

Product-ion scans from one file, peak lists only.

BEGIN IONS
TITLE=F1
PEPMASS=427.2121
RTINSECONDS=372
69.0334 62
85.9314 64
101.0217 67
114.0761 53
145.0649 115
167.0633 59
167.1066 999
173.0956 218
197.0958 219
215.1076 191
217.0051 279
END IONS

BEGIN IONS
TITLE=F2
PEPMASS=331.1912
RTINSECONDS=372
67.8860 77
69.0332 99
97.0280 999
220.7953 128
END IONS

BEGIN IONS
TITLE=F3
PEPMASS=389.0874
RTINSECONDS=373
102.9552 51
117.0330 224
119.0489 467
145.0283 999
163.0386 124
175.0387 374
215.9924 176
245.0820 192
END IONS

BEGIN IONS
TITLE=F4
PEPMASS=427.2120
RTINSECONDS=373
59.8959 89
94.1287 110
145.0651 197
167.1069 999
173.0958 126
197.0960 190
200.7783 96
220.7884 141
END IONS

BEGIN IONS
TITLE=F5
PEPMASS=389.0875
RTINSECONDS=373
117.0332 999
119.0489 619
145.0281 593
175.0381 274
220.7953 43
227.0716 48
END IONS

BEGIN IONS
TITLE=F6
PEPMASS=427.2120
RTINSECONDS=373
69.0333 122
145.0648 88
159.0803 60
167.1065 999
173.0956 222
197.0961 227
215.1065 105
217.0001 143
217.0240 97
END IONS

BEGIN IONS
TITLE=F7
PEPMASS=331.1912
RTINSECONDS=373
97.0281 999
220.7897 127
287.2021 157
302.7776 116
END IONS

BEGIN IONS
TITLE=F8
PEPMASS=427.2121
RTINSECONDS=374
117.0335 460
145.0641 707
220.7925 999
286.8043 483
333.9528 536
409.9143 600
END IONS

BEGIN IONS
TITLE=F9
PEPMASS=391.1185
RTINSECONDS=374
102.9553 54
117.0333 190
119.0488 536
145.0282 999
163.0392 160
175.0391 370
215.9963 144
245.0818 147
END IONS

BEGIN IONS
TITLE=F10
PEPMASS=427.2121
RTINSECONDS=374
69.0329 213
71.9469 99
145.0288 162
145.0649 219
167.1070 999
197.0964 143
283.0688 104
343.9355 114
END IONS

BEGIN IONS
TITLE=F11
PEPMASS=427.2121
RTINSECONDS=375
69.0333 78
74.8965 56
84.0430 57
145.0639 76
167.1064 999
173.0961 82
197.0966 250
215.1061 138
217.0202 221
321.2303 67
END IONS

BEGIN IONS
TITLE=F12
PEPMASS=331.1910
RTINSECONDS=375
94.5160 87
97.0282 999
100.5036 93
104.3059 85
108.2721 95
144.1080 104
287.2014 137
END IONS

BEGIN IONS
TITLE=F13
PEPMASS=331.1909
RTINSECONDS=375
55.8706 147
66.4416 120
69.0329 205
75.5551 120
97.0283 999
137.5548 148
153.2857 127
171.6197 146
220.8033 162
END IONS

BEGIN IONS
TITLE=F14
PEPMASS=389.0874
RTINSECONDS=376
102.9553 57
117.0333 52
119.0488 439
145.0281 999
163.0387 350
175.0393 163
215.9993 177
245.0815 352
END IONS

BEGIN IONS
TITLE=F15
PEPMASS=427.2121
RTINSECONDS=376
86.0640 59
145.0642 87
167.1067 999
173.0966 127
180.1548 66
197.0956 244
215.1057 96
217.0053 290
END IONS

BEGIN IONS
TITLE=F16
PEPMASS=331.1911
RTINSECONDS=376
97.0280 999
193.8199 74
230.1644 92
322.7827 89
END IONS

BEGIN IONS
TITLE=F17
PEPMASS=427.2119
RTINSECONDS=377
145.0640 223
167.1064 999
173.1233 148
197.0964 239
217.0554 475
217.0767 149
266.2377 146
END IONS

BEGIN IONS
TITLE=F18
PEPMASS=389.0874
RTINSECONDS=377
117.0333 999
119.0487 565
145.0281 500
175.0385 341
217.0616 172
227.0702 55
END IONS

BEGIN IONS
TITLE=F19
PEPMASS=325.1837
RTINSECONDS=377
102.9474 174
183.0112 147
184.0147 280
185.0057 999
220.7865 50
303.1988 46
306.8750 40
END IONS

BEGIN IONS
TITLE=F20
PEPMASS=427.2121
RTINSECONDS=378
69.0331 70
104.1414 53
145.0641 87
167.1069 999
173.0961 127
197.0962 110
215.1070 100
220.7916 86
END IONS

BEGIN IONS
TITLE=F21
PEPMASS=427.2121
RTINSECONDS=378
79.0908 651
212.2480 699
220.7974 999
223.9595 620
230.9612 678
265.2950 689
303.1804 658
385.3604 623
END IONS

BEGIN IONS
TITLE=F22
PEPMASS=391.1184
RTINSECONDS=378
102.9555 91
117.0329 187
119.0488 490
145.0282 999
163.0386 154
175.0388 256
215.9873 140
216.0100 52
245.0812 144
END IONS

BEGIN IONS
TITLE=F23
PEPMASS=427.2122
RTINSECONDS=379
69.0338 87
73.9721 62
145.0645 85
167.1065 999
173.0962 63
197.0969 77
206.8967 116
215.1071 122
220.7984 104
334.1284 73
END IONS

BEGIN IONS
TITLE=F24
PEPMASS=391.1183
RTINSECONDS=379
61.9868 46
117.0331 999
119.0489 535
145.0284 549
175.0387 314
220.7925 56
END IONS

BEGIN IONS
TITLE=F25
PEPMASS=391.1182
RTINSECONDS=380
102.9553 47
117.0330 139
119.0488 508
145.0282 999
163.0385 127
175.0388 347
217.0521 63
217.0768 61
227.0711 45
245.0815 175
END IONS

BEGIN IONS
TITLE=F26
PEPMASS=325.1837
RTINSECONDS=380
99.9244 95
102.9475 641
146.9375 163
183.0120 111
184.0158 118
185.0065 999
209.8471 101
220.7858 116
END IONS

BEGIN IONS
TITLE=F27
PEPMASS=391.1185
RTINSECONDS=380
102.9555 149
119.0490 407
145.0284 999
163.0387 459
175.0393 105
215.9940 40
245.0808 411
END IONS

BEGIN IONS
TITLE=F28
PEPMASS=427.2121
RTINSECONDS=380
69.0337 68
104.0615 59
132.9700 69
167.1065 999
173.0957 151
197.0969 145
206.8957 64
215.1066 117
220.8037 107
399.2577 64
END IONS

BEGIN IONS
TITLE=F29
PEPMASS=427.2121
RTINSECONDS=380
69.0334 149
152.9274 115
167.1067 999
173.0965 197
197.0955 136
220.7894 131
262.1929 150
END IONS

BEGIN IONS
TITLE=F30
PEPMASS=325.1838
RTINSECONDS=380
102.9474 70
183.0113 65
184.0144 253
185.0059 999
216.0035 178
END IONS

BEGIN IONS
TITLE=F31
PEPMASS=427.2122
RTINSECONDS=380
60.9826 476
79.9560 999
220.8026 636
287.9383 494
END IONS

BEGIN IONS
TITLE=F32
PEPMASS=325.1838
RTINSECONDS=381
98.0912 167
102.9473 402
146.9376 999
174.9542 188
190.9291 166
307.3200 170
END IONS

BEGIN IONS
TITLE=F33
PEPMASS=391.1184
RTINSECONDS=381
102.9553 174
119.0490 360
145.0283 999
163.0388 390
175.0388 178
215.9808 58
216.0045 115
245.0813 301
END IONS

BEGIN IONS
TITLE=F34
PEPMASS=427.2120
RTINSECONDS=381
145.0650 241
167.1064 999
173.0952 201
176.2069 134
197.0967 173
220.8039 197
281.9484 123
291.2000 217
END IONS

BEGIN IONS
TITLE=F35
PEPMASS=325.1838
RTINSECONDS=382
102.9471 78
116.9265 51
119.0486 53
183.0113 142
184.0141 254
185.0057 999
186.0147 149
195.0394 42
220.7892 61
243.8963 45
265.8919 47
277.9405 40
END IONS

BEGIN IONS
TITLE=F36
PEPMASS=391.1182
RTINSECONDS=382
102.9553 63
117.0331 212
119.0488 555
145.0282 999
163.0386 153
175.0387 315
217.0731 153
227.0708 46
245.0820 213
END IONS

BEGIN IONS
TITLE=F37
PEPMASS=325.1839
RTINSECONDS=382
56.0724 144
102.9471 999
146.9374 152
165.0044 136
185.0076 807
186.0159 163
220.7974 228
261.2689 152
284.0438 138
END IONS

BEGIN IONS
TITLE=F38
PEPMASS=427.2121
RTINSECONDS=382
57.2320 509
71.3257 592
79.9560 999
81.6388 615
117.1019 539
145.0641 789
155.7040 549
298.4165 754
END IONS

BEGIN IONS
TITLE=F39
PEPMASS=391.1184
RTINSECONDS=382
102.9557 218
119.0489 390
145.0282 999
163.0388 406
175.0391 152
245.0816 349
END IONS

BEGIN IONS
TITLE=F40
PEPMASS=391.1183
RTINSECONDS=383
96.9585 50
117.0332 999
119.0488 627
145.0280 657
168.9625 44
175.0388 369
220.8007 74
END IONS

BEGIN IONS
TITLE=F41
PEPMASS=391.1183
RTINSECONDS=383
102.9556 100
117.0331 101
119.0489 416
145.0282 999
163.0394 170
175.0391 270
220.7857 42
245.0813 251
END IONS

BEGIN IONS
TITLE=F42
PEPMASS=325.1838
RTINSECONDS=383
102.9475 80
116.9274 53
183.0113 150
184.0145 219
185.0060 999
186.0142 169
220.7955 59
END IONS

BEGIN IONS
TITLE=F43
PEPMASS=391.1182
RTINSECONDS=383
102.9553 138
119.0487 471
145.0282 999
163.0390 413
175.0393 151
245.0818 394
END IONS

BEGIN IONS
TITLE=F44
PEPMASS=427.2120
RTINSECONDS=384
78.8935 616
79.9560 835
109.9152 639
136.9301 638
220.7888 999
277.8347 666
END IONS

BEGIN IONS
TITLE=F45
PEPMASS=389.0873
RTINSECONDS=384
102.9552 158
117.0330 181
119.0487 483
145.0282 999
163.0387 142
175.0389 360
245.0804 125
END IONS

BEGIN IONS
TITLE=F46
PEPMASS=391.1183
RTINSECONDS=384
117.0333 999
119.0490 514
145.0284 617
175.0393 374
220.7964 59
END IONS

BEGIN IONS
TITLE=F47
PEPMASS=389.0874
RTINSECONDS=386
102.9553 105
117.0331 227
119.0489 511
145.0282 999
163.0389 106
175.0394 341
220.8017 41
245.0808 102
END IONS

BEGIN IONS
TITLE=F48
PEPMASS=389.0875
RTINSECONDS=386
117.0331 999
119.0488 596
145.0280 750
174.9567 40
175.0390 335
187.0366 47
195.9337 46
220.7850 57
220.8077 42
227.0695 69
END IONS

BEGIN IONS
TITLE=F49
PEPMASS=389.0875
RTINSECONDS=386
102.9554 183
119.0489 367
145.0282 999
163.0388 380
175.0393 194
245.0807 307
END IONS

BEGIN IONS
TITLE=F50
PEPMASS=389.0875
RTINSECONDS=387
117.0331 999
119.0489 520
145.0282 655
175.0390 386
187.0391 56
227.0717 64
END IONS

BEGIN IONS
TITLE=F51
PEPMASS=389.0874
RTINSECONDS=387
102.9557 139
112.9846 42
119.0489 358
145.0282 999
163.0388 376
175.0390 136
245.0816 286
END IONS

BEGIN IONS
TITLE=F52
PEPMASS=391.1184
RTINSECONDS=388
102.9554 181
117.0331 136
119.0490 561
145.0281 999
163.0390 241
175.0385 279
220.7893 48
245.0813 245
END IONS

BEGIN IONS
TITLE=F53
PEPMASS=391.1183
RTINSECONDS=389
96.9586 42
116.0782 41
117.0332 999
119.0488 536
145.0284 607
175.0386 331
220.7862 53
220.8073 49
227.0706 86
END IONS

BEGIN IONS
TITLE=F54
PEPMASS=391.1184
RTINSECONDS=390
102.9551 218
117.0329 50
119.0488 398
145.0283 999
163.0389 182
175.0389 222
220.8017 44
245.0814 179
END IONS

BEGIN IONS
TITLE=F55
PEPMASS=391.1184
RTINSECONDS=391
61.9871 87
77.9850 47
83.0344 54
117.0332 999
119.0488 754
145.0282 938
175.0395 471
227.0697 69
277.9654 61
END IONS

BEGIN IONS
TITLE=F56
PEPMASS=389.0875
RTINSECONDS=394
65.0985 44
102.9554 231
112.9846 40
117.0330 71
119.0490 375
145.0283 999
163.0389 506
175.0390 195
187.2069 41
196.8685 70
245.0819 446
END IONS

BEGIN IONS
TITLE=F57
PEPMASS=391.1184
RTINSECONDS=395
102.9552 64
117.0330 47
119.0487 355
145.0282 999
163.0385 178
175.0388 205
245.0804 154
END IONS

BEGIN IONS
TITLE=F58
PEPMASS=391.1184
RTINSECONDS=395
61.9869 42
115.9193 71
117.0331 999
119.0487 523
145.0283 611
147.0436 48
147.9133 45
175.0386 284
200.1058 43
201.9353 47
227.0700 66
283.1663 47
379.9275 44
END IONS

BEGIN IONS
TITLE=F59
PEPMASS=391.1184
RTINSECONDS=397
102.9557 185
117.0333 59
119.0489 390
145.0282 999
163.0394 202
175.0397 246
220.7840 53
245.0818 212
END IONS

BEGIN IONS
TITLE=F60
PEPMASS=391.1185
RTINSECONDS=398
102.9552 207
117.0331 192
119.0489 445
120.1297 43
145.0282 999
163.0384 70
175.0395 411
208.7618 47
208.8949 40
220.7838 60
245.0800 75
END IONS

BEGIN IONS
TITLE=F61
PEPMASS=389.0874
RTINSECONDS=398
117.0332 999
119.0487 624
145.0280 542
170.8589 53
175.0394 283
284.7141 49
END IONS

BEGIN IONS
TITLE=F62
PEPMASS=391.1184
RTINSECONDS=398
102.9553 341
112.9841 71
119.0487 322
145.0282 999
163.0388 604
196.8687 64
245.0813 386
302.0488 54
366.4083 41
END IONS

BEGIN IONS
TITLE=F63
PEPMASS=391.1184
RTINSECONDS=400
71.8985 43
102.9553 297
119.0491 390
145.0283 999
163.0385 419
175.0394 58
245.0814 423
END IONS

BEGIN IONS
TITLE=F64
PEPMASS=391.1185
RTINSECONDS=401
102.9553 181
117.0331 54
119.0487 390
145.0281 999
163.0388 220
175.0391 199
184.9061 43
220.7804 57
220.8010 40
245.0813 234
265.1002 40
339.7961 44
END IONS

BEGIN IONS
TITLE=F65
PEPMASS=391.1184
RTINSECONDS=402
62.9914 49
102.9553 221
116.9263 64
117.0332 87
119.0487 430
145.0282 999
163.0389 212
175.0386 205
196.8677 71
220.7920 77
245.0817 216
END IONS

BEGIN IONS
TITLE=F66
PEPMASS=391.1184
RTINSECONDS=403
117.0332 999
119.0489 661
136.1131 61
145.0283 930
175.0388 501
186.1167 78
220.7889 113
227.0712 68
END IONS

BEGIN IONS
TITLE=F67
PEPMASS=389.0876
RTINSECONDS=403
59.9493 44
96.9582 59
102.9555 321
112.9845 54
119.0487 400
145.0281 999
163.0393 406
175.0388 196
245.0814 421
262.7652 62
304.2887 61
END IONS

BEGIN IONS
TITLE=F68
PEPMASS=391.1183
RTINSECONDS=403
102.9552 110
119.0491 356
145.0281 999
163.0380 191
175.0386 264
220.7970 84
228.2776 49
245.0804 233
END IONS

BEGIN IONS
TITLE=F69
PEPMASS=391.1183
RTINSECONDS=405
99.0253 72
101.9493 65
102.9552 161
119.0486 290
145.0281 999
163.0391 485
202.9681 71
210.0505 69
245.0812 546
288.1496 78
END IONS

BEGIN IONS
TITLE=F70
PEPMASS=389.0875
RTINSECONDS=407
54.9582 78
61.9870 84
102.9553 172
119.0486 546
145.0283 999
175.0390 345
264.1849 90
END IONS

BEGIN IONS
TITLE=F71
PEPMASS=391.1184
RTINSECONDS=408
61.9872 132
65.9385 75
92.9267 98
102.9551 92
104.0648 87
117.0333 838
119.0488 553
145.0284 999
175.0395 387
213.8260 76
219.2372 86
220.7756 87
220.7963 93
298.8297 74
304.7961 82
END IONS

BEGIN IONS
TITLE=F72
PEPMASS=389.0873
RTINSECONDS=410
61.9868 67
95.9840 58
102.9554 262
112.9838 64
119.0490 383
145.0282 999
148.9210 63
156.8392 62
163.0395 272
175.0403 86
245.0818 270
END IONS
